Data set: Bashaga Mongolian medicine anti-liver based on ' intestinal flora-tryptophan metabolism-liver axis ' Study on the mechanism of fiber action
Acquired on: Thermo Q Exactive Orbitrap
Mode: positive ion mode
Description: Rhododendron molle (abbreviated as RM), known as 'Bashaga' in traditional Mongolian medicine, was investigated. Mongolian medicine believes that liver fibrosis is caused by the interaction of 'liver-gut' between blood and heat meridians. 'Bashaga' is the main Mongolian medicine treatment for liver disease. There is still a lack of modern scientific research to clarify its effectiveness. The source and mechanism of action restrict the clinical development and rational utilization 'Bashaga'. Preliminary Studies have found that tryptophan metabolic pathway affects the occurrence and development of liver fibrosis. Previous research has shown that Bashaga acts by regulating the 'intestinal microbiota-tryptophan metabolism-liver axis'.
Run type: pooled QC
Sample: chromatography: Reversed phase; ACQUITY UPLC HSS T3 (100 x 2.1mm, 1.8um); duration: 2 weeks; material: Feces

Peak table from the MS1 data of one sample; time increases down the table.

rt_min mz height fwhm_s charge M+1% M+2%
5.90 439.321 1.5e6 9 1 28 -
5.90 375.290 1.4e6 9 1 26 -
5.90 281.248 1.3e6 15 1 19 -
5.90 339.268 7.1e5 13 1 30 -
5.90 317.269 7.0e5 11 1 21 -
5.90 466.336 6.5e5 9 - - -
5.90 716.370 6.0e5 11 1 26 -
5.90 410.218 3.1e5 9 - - -
5.90 554.281 2.6e5 17 - - -
5.90 245.154 2.3e5 9 - - -
5.90 426.405 2.2e5 11 - - -
5.90 340.254 2.0e5 13 - - -
5.90 219.138 1.8e5 13 - - -
5.90 804.458 1.7e5 22 - - -
5.90 239.143 1.6e5 11 - - -
5.90 256.300 1.6e5 11 - - -
5.90 179.143 1.6e5 28 - - -
5.90 472.351 1.5e5 20 - - -
5.90 311.258 1.5e5 28 - - -
5.90 130.164 1.4e5 41 - - -
5.90 329.005 1.4e5 17 - - -
5.93 647.510 9.6e5 6 - - -
5.93 408.251 7.8e5 9 1 33 -
5.93 285.243 6.6e5 9 - - -
5.93 335.258 6.2e5 9 - - -
5.93 448.244 5.8e5 13 - - -
5.93 453.337 4.8e5 13 - - -
5.93 401.232 2.9e5 11 - - -
5.93 464.320 2.6e5 9 - - -
5.93 411.361 2.1e5 33 - - -
5.93 395.331 1.9e5 17 - - -
5.93 416.324 1.5e5 19 - - -
5.97 418.332 1.0e6 9 1 27 -
6.00 459.348 6.6e5 11 1 24 -
6.00 266.284 6.3e5 11 - - -
6.00 343.263 4.7e5 9 - - -
6.00 487.342 4.6e5 9 - - -
6.00 270.279 3.8e5 13 - - -
6.00 351.253 1.9e5 17 - - -
6.00 125.964 1.8e5 43 - - -
6.00 289.180 1.7e5 15 - - -
6.00 296.295 1.3e5 15 - - -
6.04 421.318 2.0e6 11 1 26 -
6.04 309.258 1.4e6 9 - - -
6.04 337.253 6.8e5 9 - - -
6.04 468.309 6.5e5 9 - - -
6.04 438.262 5.9e5 11 - - -
6.04 407.302 4.2e5 9 - - -
6.04 414.216 3.9e5 17 - - -
6.04 370.295 3.6e5 11 - - -
6.04 344.316 3.3e5 11 - - -
6.04 463.328 1.3e5 9 - - -
6.08 409.343 1.9e6 9 1 27 -
6.08 457.368 1.7e6 9 1 37 -
6.08 421.347 1.2e6 9 1 38 -
6.08 358.295 1.1e6 9 - - -
6.08 582.343 8.8e5 9 - - -
6.08 575.490 7.1e5 11 1 38 -
6.08 146.060 5.1e5 13 - - -
6.08 505.412 4.9e5 15 1 42 -
6.08 616.426 4.5e5 13 1 29 -
6.08 282.280 2.9e5 9 - - -
6.08 192.066 2.6e5 11 - - -
6.08 381.315 2.4e5 15 - - -
6.08 205.159 1.8e5 9 - - -
6.08 449.335 1.7e5 9 - - -
6.08 449.349 1.4e5 9 - - -
6.11 323.222 2.1e6 9 - - -
6.11 346.332 9.7e5 9 - - -
6.11 162.055 5.2e5 15 - - -
6.11 305.211 5.0e5 6 - - -
6.11 389.316 4.5e5 6 - - -
6.11 528.318 4.2e5 22 1 41 -
6.11 208.061 3.4e5 15 - - -
6.15 453.168 2.2e6 9 - - -
6.15 446.254 2.0e6 9 - - -
6.15 299.258 1.8e6 9 1 18 -
6.15 281.138 1.4e6 9 - - -
6.15 135.081 1.4e6 11 - - -
6.15 295.227 1.2e6 22 1 23 -
6.15 390.322 1.2e6 13 - - -
6.15 533.294 6.2e5 11 - - -
6.15 397.201 6.2e5 6 - - -
6.15 502.280 5.6e5 6 - - -
6.15 295.118 4.4e5 6 - - -
6.15 452.421 3.7e5 11 1 45 -
6.15 347.222 2.1e5 9 - - -
6.15 661.405 1.8e5 13 - - -
6.15 331.709 1.4e5 48 - - -
6.18 330.337 2.1e6 9 1 23 -
6.18 518.324 6.9e5 9 - - -
6.18 469.332 6.6e5 9 1 31 -
6.18 473.363 6.0e5 9 - - -
6.18 353.269 4.6e5 9 - - -
6.18 437.342 4.5e5 28 - - -
6.18 323.258 3.9e5 9 - - -
6.18 451.321 3.1e5 13 - - -
6.18 319.191 2.8e5 9 - - -
6.18 459.311 1.9e5 39 - - -
6.18 302.186 1.9e5 63 - - -
6.18 499.340 1.8e5 28 - - -
6.22 371.258 2.2e6 9 - - -
6.22 389.269 1.3e6 9 - - -
6.22 374.363 5.6e5 9 - - -
6.22 112.520 4.6e5 22 - - -
6.22 584.431 3.1e5 9 - - -
6.22 144.066 3.1e5 11 - - -
6.22 353.248 1.6e5 22 - - -
6.22 353.353 1.6e5 9 - - -
6.22 411.290 1.6e5 17 - - -
6.26 630.406 8.3e5 13 1 22 -
6.26 295.191 6.1e5 7 - - -
6.26 448.325 3.2e5 9 - - -
6.26 598.307 3.0e5 9 - - -
6.26 445.305 2.8e5 11 - - -
6.26 391.324 2.5e5 13 - - -
6.26 417.336 1.6e5 7 - - -
6.29 337.235 1.8e6 13 1 19 -
6.29 424.342 6.4e5 9 - - -
6.29 410.267 4.0e5 11 - - -
6.29 525.307 3.3e5 9 - - -
6.29 268.300 3.2e5 9 - - -
6.29 281.295 2.8e5 15 - - -
6.29 617.278 2.7e5 22 - - -
6.29 635.361 2.0e5 17 - - -
6.29 515.275 1.6e5 22 - - -
6.29 449.327 1.6e5 17 - - -
6.29 144.175 1.3e5 26 - - -
6.33 455.352 8.6e5 22 - - -
6.33 225.149 2.6e5 13 - - -
6.33 445.278 2.4e5 11 - - -
6.33 261.222 1.9e5 24 - - -
6.37 118.065 1.8e6 7 - - -
6.37 483.345 9.7e5 11 - - -
6.37 367.300 7.5e5 9 1 39 -
6.37 461.363 7.4e5 11 - - -
6.37 251.164 6.8e5 9 - - -
6.37 547.272 3.7e5 13 - - -
6.37 405.312 3.3e5 15 - - -
6.40 177.164 1.5e6 11 1 13 -
6.40 473.326 1.4e6 9 1 26 -
6.40 413.342 1.0e6 11 1 18 -
6.40 233.154 7.8e5 9 - - -
6.40 235.133 7.2e5 11 - - -
6.40 105.034 7.1e5 9 - - -
6.40 247.170 6.4e5 9 - - -
6.40 377.320 4.6e5 9 - - -
6.40 395.331 4.3e5 15 1 29 -
6.40 173.133 4.3e5 11 - - -
6.40 187.148 3.9e5 9 - - -
6.40 201.164 3.4e5 9 - - -
6.40 327.253 3.0e5 9 - - -
6.40 302.269 2.9e5 83 - - -
6.40 219.138 2.9e5 15 - - -
6.40 429.300 2.7e5 22 - - -
6.40 399.290 2.5e5 11 - - -
6.40 466.332 2.4e5 11 - - -
6.40 500.343 2.4e5 15 - - -
6.40 242.284 2.4e5 30 - - -
6.40 471.311 2.2e5 30 - - -
6.40 207.138 2.2e5 13 - - -
6.40 181.065 1.7e5 11 - - -
6.40 531.366 1.6e5 28 - - -
6.40 445.242 1.5e5 11 - - -
6.40 226.108 1.3e5 24 - - -
6.44 356.353 2.2e6 7 - - -
6.44 385.343 1.6e6 7 - - -
6.44 494.324 1.2e6 9 1 25 -
6.44 300.290 1.2e6 9 - - -
6.44 407.331 1.0e6 15 1 34 -
6.44 774.412 1.0e6 15 1 39 -
6.44 612.323 8.6e5 17 1 30 -
6.44 358.332 7.0e5 7 - - -
6.44 470.296 6.0e5 17 - - -
6.44 665.460 5.1e5 9 - - -
6.44 189.164 5.1e5 13 - - -
6.44 468.260 4.9e5 9 - - -
6.44 631.359 4.5e5 15 1 42 -
6.44 463.343 4.2e5 13 - - -
6.44 779.367 4.1e5 15 - - -
6.44 200.228 3.9e5 41 - - -
6.44 700.411 3.8e5 9 - - -
6.44 517.351 3.8e5 15 - - -
6.44 495.309 3.4e5 24 - - -
6.44 862.500 3.4e5 9 - - -
6.44 545.323 3.2e5 13 - - -
6.44 401.342 3.0e5 11 - - -
6.44 367.247 3.0e5 11 - - -
6.44 409.310 2.6e5 9 - - -
6.44 513.356 2.4e5 15 - - -
6.44 663.445 2.3e5 9 - - -
6.44 148.133 2.3e5 45 - - -
6.44 573.318 2.3e5 76 - - -
6.44 344.316 2.2e5 13 - - -
6.44 719.447 2.2e5 13 - - -
6.44 586.358 2.2e5 15 - - -
6.44 478.234 1.9e5 13 - - -
6.44 477.322 1.8e5 31 - - -
6.44 382.244 1.7e5 24 - - -
6.44 101.072 1.5e5 9 - - -
